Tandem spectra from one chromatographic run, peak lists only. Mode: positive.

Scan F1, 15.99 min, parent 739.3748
[pk 219.1974 123, pk 253.1098 299, pk 431.0810 112, pk 432.2369 148, pk 487.3698 284, pk 488.3537 480, pk 493.2518 104, pk 509.4719 117, pk 525.3168 118, pk 531.3428 602, pk 545.3796 999, pk 554.4903 108, pk 641.5812 245, pk 679.7175 186, pk 695.0699 120, pk 709.8513 116, pk 721.7196 215, pk 722.4725 362]

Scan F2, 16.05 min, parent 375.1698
[pk 263.0465 443, pk 319.1089 999, pk 375.1717 599]

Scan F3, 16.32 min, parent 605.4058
[pk 247.2813 45, pk 265.2394 290, pk 267.2920 84, pk 504.3450 31, pk 509.4772 97, pk 519.5079 48, pk 520.3154 72, pk 531.6130 36, pk 545.4581 63, pk 546.4648 152, pk 547.3969 999, pk 549.5475 42, pk 587.3231 112, pk 588.3557 71]

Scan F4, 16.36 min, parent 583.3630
[pk 343.3428 89, pk 411.3164 138, pk 473.2301 999, pk 474.2666 129, pk 481.3343 91, pk 482.3643 163, pk 495.6620 107, pk 498.0370 150, pk 499.0579 111, pk 507.3723 83, pk 509.3811 141, pk 523.4090 238, pk 525.3434 302, pk 527.2192 532, pk 547.5895 222, pk 554.3762 95, pk 565.3525 803, pk 566.3920 438]

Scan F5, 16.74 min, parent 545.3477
[pk 184.0147 263, pk 185.1052 90, pk 415.4320 99, pk 441.3014 295, pk 459.4578 237, pk 460.3898 76, pk 461.1509 72, pk 463.9958 69, pk 485.3456 758, pk 486.1757 89, pk 487.3482 178, pk 489.3347 108, pk 500.6714 85, pk 501.5120 71, pk 503.7762 83, pk 513.3726 138, pk 527.2845 999, pk 528.4289 289]

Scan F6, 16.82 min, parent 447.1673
[pk 141.0305 63, pk 159.0920 42, pk 176.9515 43, pk 215.0473 131, pk 222.9636 111, pk 241.0175 59, pk 243.1783 30, pk 258.9604 201, pk 271.2259 168, pk 279.0411 285, pk 289.0033 82, pk 335.1121 998, pk 389.4100 32, pk 391.0998 999, pk 429.3599 123, pk 430.3600 51, pk 431.1007 491]

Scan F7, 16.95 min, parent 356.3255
[pk 109.9201 145, pk 128.9545 308, pk 200.0838 157, pk 253.1134 182, pk 261.1626 179, pk 263.9709 157, pk 266.9986 199, pk 267.9991 335, pk 268.2031 202, pk 286.0103 403, pk 320.2547 999, pk 321.9612 160, pk 327.7663 162, pk 328.0877 246, pk 329.1334 220, pk 343.1303 188]

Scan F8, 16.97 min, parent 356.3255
[pk 177.1891 74, pk 267.0565 141, pk 268.1616 999, pk 269.0927 130, pk 271.0741 145, pk 283.2514 117, pk 296.2650 121, pk 298.2310 78, pk 301.3666 122, pk 310.3138 195, pk 311.3620 100, pk 315.2672 91, pk 320.3405 679, pk 321.2048 73, pk 329.2580 70, pk 338.3415 671, pk 339.1835 475, pk 341.3558 80]

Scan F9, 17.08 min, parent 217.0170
[pk 119.1030 176, pk 121.0247 396, pk 125.0548 72, pk 128.9770 162, pk 133.0854 456, pk 135.0476 360, pk 147.1334 573, pk 148.9202 76, pk 155.0090 373, pk 157.0361 607, pk 158.9046 79, pk 161.0273 999, pk 173.0501 614, pk 175.1479 695, pk 176.0507 219, pk 189.1390 398, pk 198.1201 88, pk 199.0736 567]

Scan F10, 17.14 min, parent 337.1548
[pk 109.0743 66, pk 123.0462 53, pk 148.9554 42, pk 163.0393 108, pk 177.2057 45, pk 209.2372 67, pk 215.1902 46, pk 249.2133 93, pk 255.2129 63, pk 263.3057 69, pk 277.0506 124, pk 279.2285 56, pk 281.1725 78, pk 293.2137 48, pk 295.2375 130, pk 301.2900 163, pk 319.2670 999, pk 320.3699 85]

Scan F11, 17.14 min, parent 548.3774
[pk 133.0863 32, pk 183.1002 35, pk 184.0732 999, pk 212.9239 33, pk 273.1677 37, pk 313.2381 36, pk 349.2583 102, pk 350.2616 97, pk 393.3268 56, pk 435.3743 31, pk 436.3238 106, pk 461.3823 52, pk 462.3857 413]

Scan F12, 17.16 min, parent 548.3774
[pk 184.0257 130, pk 273.2579 40, pk 349.2173 37, pk 350.4290 41, pk 435.4794 41, pk 436.3688 252, pk 461.3690 35, pk 462.5274 171, pk 505.2161 34, pk 513.4124 524, pk 530.5571 184, pk 531.4169 999]

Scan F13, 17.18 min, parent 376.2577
[pk 209.1634 187, pk 264.0927 53, pk 290.7695 85, pk 292.1758 165, pk 293.1695 617, pk 294.1895 76, pk 302.1855 272, pk 316.1754 162, pk 317.2252 77, pk 318.2996 77, pk 319.0702 279, pk 320.0744 999, pk 321.0897 76, pk 332.1248 89, pk 334.3167 58, pk 348.3166 59, pk 358.2670 549, pk 359.1882 449]

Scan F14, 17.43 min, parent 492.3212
[pk 380.2620 57, pk 393.2471 59, pk 419.4205 35, pk 434.2889 39, pk 436.3364 101, pk 447.3217 43, pk 474.4154 236, pk 475.3439 999, pk 483.5910 132]

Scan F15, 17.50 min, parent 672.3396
[pk 503.5119 75, pk 533.6342 66, pk 552.7227 62, pk 561.0038 112, pk 587.2996 96, pk 588.1459 90, pk 595.4963 70, pk 613.4932 128, pk 614.5595 95, pk 617.3610 999, pk 626.8815 91, pk 628.1553 165, pk 629.3752 94, pk 641.7296 70, pk 654.5162 348, pk 655.5166 469, pk 660.4492 72, pk 663.8818 93]

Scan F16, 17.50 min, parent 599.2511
[pk 128.9523 32, pk 181.0263 33, pk 181.2273 36, pk 184.0730 887, pk 185.0767 148, pk 283.1082 119, pk 313.1192 538, pk 369.1829 209, pk 487.1271 181, pk 543.1897 999, pk 599.2516 335]

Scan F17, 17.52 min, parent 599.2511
[pk 183.9831 140, pk 185.0152 62, pk 313.3539 31, pk 460.5030 63, pk 487.3606 116, pk 541.2910 47, pk 543.2492 999, pk 544.3121 41, pk 581.4401 138, pk 582.6127 105, pk 590.8538 66]

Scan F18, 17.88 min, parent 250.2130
[pk 135.0739 106, pk 140.1403 75, pk 151.0481 97, pk 156.1642 112, pk 162.0535 240, pk 165.1847 91, pk 175.1911 206, pk 176.2194 143, pk 190.1142 120, pk 192.2362 87, pk 194.1454 337, pk 204.1993 152, pk 207.1264 74, pk 208.2534 167, pk 215.2002 251, pk 222.2233 149, pk 232.2334 999, pk 233.1888 465]

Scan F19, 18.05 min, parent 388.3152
[pk 150.0946 34, pk 265.2134 49, pk 277.2492 42, pk 328.2049 180, pk 329.2239 35, pk 330.2413 41, pk 331.0828 54, pk 332.2679 120, pk 333.2464 52, pk 346.0939 40, pk 347.1159 30, pk 352.3745 33, pk 353.4231 71, pk 370.4481 353, pk 371.2319 999, pk 371.8829 67]

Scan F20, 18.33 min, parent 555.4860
[pk 243.1906 220, pk 261.2628 330, pk 278.2576 999, pk 327.2078 85, pk 328.1397 467, pk 329.2487 140, pk 415.3682 393, pk 453.4345 66, pk 469.6793 62, pk 481.4255 59, pk 495.3425 224, pk 496.5235 129, pk 497.3942 159, pk 511.4299 64, pk 537.3968 270, pk 538.5192 651, pk 539.4387 510, pk 546.8265 182]

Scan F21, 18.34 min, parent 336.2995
[pk 95.0856 341, pk 108.9038 999, pk 123.1167 420, pk 133.0471 339, pk 143.0219 314, pk 238.1436 359, pk 318.1898 341, pk 318.2463 441]

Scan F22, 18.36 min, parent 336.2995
[pk 123.0412 95, pk 170.1961 92, pk 194.1687 93, pk 204.2601 100, pk 220.2132 132, pk 236.1587 96, pk 244.7953 101, pk 248.1927 126, pk 261.0959 93, pk 276.2455 208, pk 277.1619 99, pk 279.1432 124, pk 280.3192 250, pk 292.2413 122, pk 301.2658 299, pk 318.3068 999, pk 319.2776 414, pk 327.7715 116]

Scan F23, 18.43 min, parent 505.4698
[pk 177.2085 48, pk 228.2700 50, pk 243.2541 129, pk 261.2751 180, pk 278.1896 744, pk 364.3156 429, pk 392.2185 54, pk 417.3238 62, pk 419.3461 58, pk 423.5070 51, pk 445.4091 100, pk 446.3500 62, pk 447.3450 68, pk 449.3260 143, pk 463.3773 44, pk 487.4332 604, pk 488.3434 999, pk 505.4645 683]

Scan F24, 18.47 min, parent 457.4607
[pk 228.2033 587, pk 229.1727 999, pk 230.1829 561]

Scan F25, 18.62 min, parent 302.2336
[pk 187.0476 37, pk 201.2323 53, pk 217.1529 41, pk 225.2770 31, pk 243.1854 32, pk 266.0706 30, pk 267.2515 145, pk 275.2261 51, pk 284.2650 230, pk 285.2345 999]

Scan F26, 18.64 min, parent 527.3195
[pk 135.0477 53, pk 191.1586 605, pk 300.1623 48, pk 342.3309 94, pk 386.3575 52, pk 395.3377 41, pk 397.3698 62, pk 398.1845 523, pk 439.3403 67, pk 454.1169 569, pk 455.0802 75, pk 467.4830 79, pk 469.4797 76, pk 471.2962 39, pk 484.3382 72, pk 508.7099 54, pk 509.4434 562, pk 510.3892 999]

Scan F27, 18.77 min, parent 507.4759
[pk 279.2128 126, pk 280.2328 90, pk 281.1380 118, pk 366.3039 74, pk 394.3274 101, pk 419.2863 112, pk 422.2655 350, pk 423.0688 80, pk 425.3192 102, pk 447.4025 439, pk 449.4908 272, pk 450.5373 82, pk 461.4072 135, pk 463.4242 170, pk 471.4251 109, pk 477.9643 84, pk 489.4012 999, pk 490.3998 297]

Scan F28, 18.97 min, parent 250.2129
[pk 83.0844 61, pk 99.0821 69, pk 109.0907 231, pk 121.0639 76, pk 123.1539 254, pk 128.0384 55, pk 136.1219 91, pk 138.0164 153, pk 148.1514 58, pk 148.9951 62, pk 151.0876 56, pk 152.0873 144, pk 163.2112 85, pk 168.0173 66, pk 190.0830 63, pk 222.2591 69, pk 231.2036 640, pk 232.1916 999]

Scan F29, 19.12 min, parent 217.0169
[pk 95.1240 143, pk 111.0159 130, pk 115.0520 79, pk 121.1122 137, pk 129.0523 84, pk 133.0608 180, pk 135.0482 182, pk 146.9859 522, pk 155.0087 764, pk 156.9677 999, pk 161.0668 253, pk 173.0072 715, pk 174.0731 65, pk 175.0549 222, pk 175.9194 291, pk 189.0840 179, pk 199.0650 693, pk 200.1530 68]

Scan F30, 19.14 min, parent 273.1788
[pk 149.1211 155, pk 151.1215 64, pk 163.1814 77, pk 175.0883 108, pk 177.1586 170, pk 183.0525 104, pk 189.1743 138, pk 199.0961 104, pk 201.1593 303, pk 203.1035 424, pk 215.1376 131, pk 217.1871 473, pk 219.8424 60, pk 231.1992 327, pk 237.2128 152, pk 245.2262 156, pk 255.1947 999, pk 256.2091 294]

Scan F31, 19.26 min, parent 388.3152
[pk 111.9215 366, pk 127.8530 68, pk 129.9323 165, pk 133.0856 108, pk 233.2230 77, pk 300.2288 398, pk 328.2278 86, pk 388.3193 999]

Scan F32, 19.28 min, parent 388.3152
[pk 206.2132 64, pk 235.2300 114, pk 256.2087 56, pk 328.2772 237, pk 330.2435 92, pk 331.2843 56, pk 332.2086 187, pk 343.3171 87, pk 345.7735 60, pk 346.3737 61, pk 347.1501 112, pk 352.4044 68, pk 353.2464 104, pk 360.2776 60, pk 370.2772 648, pk 371.3591 999, pk 372.3963 96, pk 374.3903 75]

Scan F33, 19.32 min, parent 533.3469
[pk 313.0394 151, pk 339.3335 107, pk 391.3268 107, pk 392.2567 444, pk 445.3479 154, pk 447.7762 90, pk 451.1414 126, pk 457.4287 76, pk 459.3526 85, pk 473.4006 266, pk 475.4290 182, pk 477.3523 78, pk 487.2251 102, pk 488.3633 157, pk 515.3827 999, pk 516.3912 233, pk 524.8289 238, pk 525.4818 86]

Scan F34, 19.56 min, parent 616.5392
[pk 140.1432 377, pk 141.1465 169, pk 142.1498 17, pk 363.2723 14, pk 364.2770 22, pk 390.2921 17, pk 460.4112 41, pk 461.4143 148, pk 462.4170 75, pk 475.3975 37, pk 476.4012 117, pk 477.4042 72, pk 501.4136 16, pk 502.4143 100, pk 503.4135 196, pk 504.4146 100, pk 543.4953 17, pk 616.5399 999]

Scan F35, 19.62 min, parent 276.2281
[pk 111.1076 102, pk 121.0213 157, pk 124.1021 177, pk 131.1681 124, pk 135.1568 101, pk 136.1252 90, pk 154.1182 128, pk 163.0834 180, pk 188.0578 315, pk 191.2343 320, pk 194.1626 146, pk 213.8162 164, pk 231.2582 196, pk 241.1254 759, pk 248.2551 153, pk 258.1678 806, pk 259.2473 928, pk 276.2320 999]

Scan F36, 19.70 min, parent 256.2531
[pk 150.0620 32, pk 164.1164 31, pk 219.2218 36, pk 220.1882 561, pk 221.1767 117, pk 237.2707 41, pk 238.1977 999, pk 239.1902 235]

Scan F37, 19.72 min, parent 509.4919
[pk 97.0357 261, pk 153.8649 264, pk 179.0632 210, pk 184.0733 586, pk 255.2503 999, pk 298.7517 241]

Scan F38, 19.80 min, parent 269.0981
[pk 95.0846 65, pk 109.0853 105, pk 111.0110 60, pk 123.0307 69, pk 125.0548 49, pk 127.0040 41, pk 135.0262 39, pk 137.0272 43, pk 149.1208 67, pk 163.1140 44, pk 193.1932 59, pk 205.2242 57, pk 209.1154 77, pk 213.0521 40, pk 233.1515 536, pk 237.1827 64, pk 251.1496 999, pk 252.1543 187]

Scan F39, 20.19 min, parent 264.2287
[pk 123.0142 175, pk 134.9873 619, pk 138.0877 164, pk 149.0370 343, pk 150.9760 136, pk 152.0770 142, pk 161.1453 176, pk 165.1171 159, pk 166.1512 130, pk 175.1560 404, pk 176.1071 262, pk 180.1151 158, pk 189.1664 193, pk 194.1257 352, pk 208.2004 221, pk 222.2381 129, pk 245.2717 854, pk 246.1820 999]

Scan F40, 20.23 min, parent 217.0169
[pk 83.0448 58, pk 95.1293 67, pk 105.0018 51, pk 111.1348 85, pk 115.0342 64, pk 129.0522 50, pk 133.0049 51, pk 147.1132 220, pk 155.0104 798, pk 157.0555 999, pk 157.9953 67, pk 161.1664 151, pk 173.0490 479, pk 174.9478 353, pk 176.0261 147, pk 182.0871 52, pk 189.1508 108, pk 199.0593 865]

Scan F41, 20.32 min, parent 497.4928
[pk 94.0534 51, pk 104.1067 492, pk 105.1102 125, pk 123.0027 58, pk 128.9531 149, pk 164.9215 99, pk 184.0730 999, pk 185.0766 230, pk 208.0777 50, pk 244.9410 55, pk 259.2040 61, pk 295.8733 57, pk 364.0187 118, pk 365.0186 137, pk 441.2117 79, pk 479.3304 114, pk 479.9838 66, pk 486.3056 51]

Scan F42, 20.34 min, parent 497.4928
[pk 184.0807 123, pk 185.0516 47, pk 242.2076 196, pk 243.3062 238, pk 325.3117 66, pk 385.2863 51, pk 409.4357 49, pk 410.1884 57, pk 411.3736 51, pk 413.0872 67, pk 437.3250 162, pk 438.2079 68, pk 439.4279 78, pk 441.3506 222, pk 461.7815 55, pk 465.4706 96, pk 479.4016 999, pk 480.4128 357]

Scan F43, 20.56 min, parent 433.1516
[pk 215.0985 107, pk 223.0158 88, pk 244.9657 104, pk 271.1952 90, pk 279.1076 316, pk 321.0327 299, pk 335.1700 803, pk 377.1003 999, pk 415.3295 33, pk 416.3498 37]

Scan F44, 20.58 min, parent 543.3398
[pk 215.1070 93, pk 283.2363 110, pk 349.2666 119, pk 353.1737 77, pk 411.3203 85, pk 441.4636 86, pk 458.2076 156, pk 483.3838 186, pk 485.4482 170, pk 487.1897 999, pk 499.2777 66, pk 500.2559 103, pk 507.3950 108, pk 508.4029 90, pk 511.4854 74, pk 525.4465 550, pk 526.4708 204, pk 534.8671 147]

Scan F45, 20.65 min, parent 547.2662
[pk 221.0328 135, pk 293.2106 60, pk 338.0252 44, pk 433.2914 63, pk 448.4973 58, pk 461.9774 77, pk 471.3414 61, pk 487.3123 101, pk 488.4137 46, pk 489.4189 333, pk 490.3046 305, pk 491.3631 999, pk 503.7591 85, pk 511.5784 46, pk 528.5032 190, pk 529.4865 790, pk 530.4421 253, pk 538.8078 116]

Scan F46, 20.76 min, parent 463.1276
[pk 193.1191 70, pk 209.2118 106, pk 255.1866 117, pk 297.1971 94, pk 347.2255 67, pk 349.3831 55, pk 375.3720 64, pk 378.0370 67, pk 402.6765 65, pk 403.3465 186, pk 404.3736 64, pk 405.4044 163, pk 407.3517 60, pk 419.4189 117, pk 427.4123 120, pk 444.4545 202, pk 445.4067 856, pk 446.2035 999]

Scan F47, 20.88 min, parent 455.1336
[pk 109.8815 21, pk 125.0924 22, pk 128.9536 70, pk 156.8607 24, pk 173.9291 20, pk 223.0342 18, pk 455.1348 999]

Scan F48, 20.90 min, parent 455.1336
[pk 249.1547 155, pk 297.1980 115, pk 341.3206 131, pk 353.2372 106, pk 373.3098 151, pk 375.2130 270, pk 381.3643 170, pk 391.3368 144, pk 395.0864 430, pk 397.4505 212, pk 398.2437 157, pk 399.2042 286, pk 413.4993 135, pk 419.4248 264, pk 436.4292 255, pk 437.3387 999, pk 438.3592 283, pk 446.7130 736]

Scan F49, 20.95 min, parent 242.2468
[pk 74.0909 69, pk 88.0979 999, pk 100.0040 159, pk 102.1044 836, pk 114.0650 82, pk 116.0565 192, pk 123.0832 54, pk 139.0091 62, pk 142.1572 39, pk 144.1893 148, pk 145.1783 34, pk 149.1716 70, pk 158.1393 113, pk 169.9789 50, pk 186.1118 151, pk 199.1734 43, pk 223.2331 45]

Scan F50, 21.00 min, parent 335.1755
[pk 94.9807 62, pk 109.0643 99, pk 137.0420 67, pk 179.0721 69, pk 193.0631 74, pk 195.1121 64, pk 207.1891 69, pk 213.1344 82, pk 223.0236 117, pk 243.1299 474, pk 251.1963 113, pk 269.1374 62, pk 271.2528 252, pk 275.2783 91, pk 277.0821 227, pk 279.0632 960, pk 299.2919 99, pk 317.3197 999]

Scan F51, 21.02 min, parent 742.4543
[pk 378.9538 337, pk 502.3404 349, pk 601.5694 283, pk 613.5238 311, pk 624.5796 414, pk 629.3863 321, pk 630.5901 514, pk 639.4674 326, pk 657.2574 395, pk 667.2955 383, pk 682.4065 306, pk 683.4461 891, pk 684.4548 349, pk 685.4014 339, pk 689.9308 280, pk 707.6104 370, pk 724.5448 999, pk 725.5195 338]

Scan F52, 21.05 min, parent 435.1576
[pk 124.9950 86, pk 169.0247 92, pk 184.0229 69, pk 244.8762 73, pk 280.1273 102, pk 281.1516 76, pk 321.0459 114, pk 322.1088 149, pk 322.9685 228, pk 335.2134 118, pk 337.1714 390, pk 375.3322 65, pk 377.1639 188, pk 378.0844 522, pk 379.0987 999, pk 416.3679 97, pk 417.4234 459, pk 418.3600 88]

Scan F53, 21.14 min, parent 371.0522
[pk 116.9677 235, pk 195.0358 999, pk 266.9986 188, pk 268.9494 76, pk 285.0093 255, pk 310.9961 55, pk 329.0073 35, pk 355.0691 158]

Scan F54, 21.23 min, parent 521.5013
[pk 242.2043 170, pk 245.2630 69, pk 263.1729 167, pk 280.2395 999, pk 461.4763 31, pk 463.4000 31, pk 503.4123 106, pk 504.3231 62]

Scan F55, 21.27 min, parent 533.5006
[pk 245.2314 89, pk 254.1932 511, pk 263.1782 130, pk 280.2336 999, pk 473.3675 84, pk 474.3034 87, pk 487.3779 32, pk 515.4721 114, pk 516.4830 85, pk 524.8684 38]

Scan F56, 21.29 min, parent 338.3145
[pk 171.9876 141, pk 186.1014 135, pk 200.0900 149, pk 212.0984 281, pk 214.0502 184, pk 226.0826 444, pk 240.1053 341, pk 242.0694 297, pk 256.2932 111, pk 268.2307 266, pk 278.2020 210, pk 282.2257 277, pk 296.1856 162, pk 302.3249 169, pk 303.3528 297, pk 306.2660 135, pk 320.3272 999, pk 321.3102 482]

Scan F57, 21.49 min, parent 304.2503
[pk 165.8945 36, pk 225.0883 33, pk 304.2500 999]

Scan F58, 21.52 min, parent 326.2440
[pk 95.0851 10, pk 109.1011 11, pk 266.9897 9, pk 267.2656 8, pk 298.3100 246, pk 308.2933 12, pk 326.2452 999]

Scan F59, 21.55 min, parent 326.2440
[pk 141.1371 33, pk 192.1542 33, pk 238.2148 39, pk 249.2222 34, pk 265.3287 45, pk 266.2277 79, pk 267.1783 47, pk 281.3011 34, pk 284.2673 34, pk 289.3045 47, pk 290.2956 59, pk 291.3170 82, pk 296.2396 38, pk 297.6782 33, pk 298.3189 999, pk 298.9589 55, pk 308.2893 607, pk 309.3092 282]

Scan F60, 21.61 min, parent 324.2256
[pk 86.0759 140, pk 123.1636 99, pk 184.2245 75, pk 226.2204 105, pk 236.2580 66, pk 240.2431 159, pk 254.3138 90, pk 264.2920 88, pk 266.2925 179, pk 267.2257 94, pk 268.2846 261, pk 282.3338 699, pk 288.2864 254, pk 289.2786 114, pk 296.3073 127, pk 305.3153 72, pk 306.3094 999, pk 307.3094 207]

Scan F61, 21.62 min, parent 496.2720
[pk 104.1065 416, pk 184.0729 999, pk 217.0181 72, pk 230.9369 39, pk 313.2701 35, pk 364.0185 36, pk 478.3233 57]

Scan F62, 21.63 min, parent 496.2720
[pk 183.9328 258, pk 216.9564 999, pk 267.2292 44, pk 302.2359 921, pk 314.1711 38, pk 370.2530 47, pk 378.3360 41, pk 398.3150 40, pk 436.4645 98, pk 438.4113 80, pk 439.2776 45, pk 440.2812 200, pk 441.1552 37, pk 461.3782 41, pk 477.7725 146, pk 478.4301 931, pk 479.4437 501, pk 488.0035 84]

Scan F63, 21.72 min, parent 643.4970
[pk 378.2973 55, pk 445.3616 135, pk 475.4088 36, pk 489.4633 31, pk 501.4375 35, pk 531.3932 999, pk 557.4724 135, pk 643.4885 76]

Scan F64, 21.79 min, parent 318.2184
[pk 164.9368 764, pk 201.9192 700, pk 290.0890 999]

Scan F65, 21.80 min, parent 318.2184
[pk 110.9793 95, pk 113.1224 115, pk 123.1650 92, pk 192.1295 94, pk 205.1021 83, pk 221.2136 89, pk 222.1201 105, pk 231.1463 99, pk 259.1903 78, pk 260.2555 229, pk 262.1848 168, pk 262.9897 199, pk 272.1857 91, pk 273.2551 101, pk 276.2757 104, pk 277.0628 160, pk 300.3104 999, pk 301.2942 522]

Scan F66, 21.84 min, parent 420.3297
[pk 171.0760 606, pk 266.2450 255, pk 403.2586 999]

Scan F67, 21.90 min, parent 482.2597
[pk 104.1066 442, pk 124.9372 39, pk 124.9996 38, pk 167.9793 419, pk 184.0729 153, pk 421.2076 999, pk 439.2184 52, pk 482.2579 171]

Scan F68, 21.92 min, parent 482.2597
[pk 104.0234 71, pk 167.9578 85, pk 421.2607 999, pk 422.2748 82, pk 464.4304 70, pk 465.4083 110]

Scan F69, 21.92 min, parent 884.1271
[pk 97.1007 38, pk 107.0850 30, pk 125.0959 102, pk 153.0915 34, pk 340.0039 999, pk 797.5023 125]

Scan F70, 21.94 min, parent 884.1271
[pk 339.9790 190, pk 482.1901 49, pk 510.1470 999, pk 528.0722 192, pk 796.6387 48, pk 797.6102 151, pk 799.5042 40, pk 866.3585 43, pk 867.1333 76]

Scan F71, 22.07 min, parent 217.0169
[pk 105.0916 59, pk 111.0730 41, pk 119.0991 367, pk 129.0891 52, pk 131.0215 48, pk 133.0393 999, pk 135.1778 32, pk 147.1502 970, pk 155.0318 254, pk 157.1290 480, pk 158.0020 39, pk 161.1262 531, pk 173.0361 331, pk 175.1870 375, pk 176.1907 49, pk 189.1582 171, pk 199.1703 425]

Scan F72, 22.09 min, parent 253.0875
[pk 59.0276 162, pk 109.1027 69, pk 125.0809 68, pk 137.0725 107, pk 138.1116 74, pk 151.1492 103, pk 168.9521 59, pk 177.0284 71, pk 193.0598 313, pk 194.9553 389, pk 196.0616 162, pk 197.0573 61, pk 207.1697 63, pk 210.9646 434, pk 217.1658 148, pk 234.1839 316, pk 235.1584 999, pk 236.1408 212]

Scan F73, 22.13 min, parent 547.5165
[pk 245.1929 65, pk 263.2031 144, pk 268.2295 378, pk 280.2315 999]

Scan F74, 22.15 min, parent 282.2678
[pk 222.2216 33, pk 246.2329 481, pk 247.2213 85, pk 263.2507 45, pk 264.2515 999, pk 265.2386 166]

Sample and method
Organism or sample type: Homo sapiens
Mass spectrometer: LTQ Orbitrap Velos
Time: 12 hours
Treatment: mock infection
Method: lipidomics, positive mode
Material: Calu-3 2B4 cells
Project: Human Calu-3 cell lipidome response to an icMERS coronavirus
